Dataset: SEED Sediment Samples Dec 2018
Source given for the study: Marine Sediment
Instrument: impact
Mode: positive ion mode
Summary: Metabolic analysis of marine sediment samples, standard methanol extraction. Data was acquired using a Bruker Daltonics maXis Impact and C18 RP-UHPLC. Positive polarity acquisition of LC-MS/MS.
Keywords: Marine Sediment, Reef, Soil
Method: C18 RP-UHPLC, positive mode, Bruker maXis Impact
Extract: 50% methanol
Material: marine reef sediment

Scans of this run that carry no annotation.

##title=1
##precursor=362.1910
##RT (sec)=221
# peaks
[133.0880,129]
[163.0233,47]
[189.0426,54]
[218.0999,54]
[233.0709,47]
[359.6831,143]
[362.1910,999]

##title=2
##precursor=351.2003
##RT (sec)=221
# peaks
[87.0422,173]
[89.0607,999]
[123.0408,162]
[133.0863,534]
[144.0786,169]
[177.1125,591]
[178.8854,175]
[331.1700,237]

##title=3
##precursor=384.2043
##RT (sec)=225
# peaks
[80.9467,49]
[89.0601,121]
[133.0864,89]
[177.1113,132]
[233.0690,48]
[382.1989,63]
[384.2043,999]

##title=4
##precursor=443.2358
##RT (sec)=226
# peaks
[349.1822,113]
[350.1827,90]
[437.2361,147]
[440.2314,151]
[440.7302,181]
[443.2363,999]

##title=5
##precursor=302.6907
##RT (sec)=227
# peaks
[166.1580,86]
[237.1424,54]
[239.1574,69]
[262.1708,101]
[271.1735,123]
[276.1753,107]
[285.1796,201]
[293.6833,507]
[294.1865,194]
[302.6900,999]

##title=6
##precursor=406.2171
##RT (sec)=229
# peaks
[89.0596,67]
[133.0858,64]
[144.0772,30]
[161.0950,30]
[221.1369,29]
[233.0704,37]
[347.1602,29]
[403.2058,34]
[403.7110,107]
[406.2181,999]

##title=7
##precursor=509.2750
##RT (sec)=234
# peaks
[349.1815,24]
[393.2030,42]
[437.2356,31]
[449.2362,32]
[481.2649,27]
[484.2551,24]
[493.2699,24]
[506.2659,152]
[506.7690,96]
[509.2738,999]

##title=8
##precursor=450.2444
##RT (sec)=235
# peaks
[89.0602,45]
[144.0752,36]
[218.1028,33]
[447.2411,89]
[447.7397,71]
[450.2426,999]

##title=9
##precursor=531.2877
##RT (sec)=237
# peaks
[133.0860,43]
[393.2195,44]
[437.2381,51]
[481.2638,48]
[525.2872,49]
[528.2764,102]
[528.7797,116]
[529.2833,65]
[531.2891,999]

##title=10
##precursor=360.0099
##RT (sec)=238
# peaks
[145.1345,163]
[182.1525,339]
[237.1429,185]
[293.6866,174]
[332.2226,419]
[341.2211,924]
[341.7204,480]
[350.2273,999]
[350.7265,877]
[352.2273,207]

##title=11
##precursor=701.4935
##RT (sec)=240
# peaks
[644.0147,13]
[701.4935,999]

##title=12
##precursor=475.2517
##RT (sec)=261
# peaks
[474.2907,46]
[475.2524,999]
[475.3211,140]
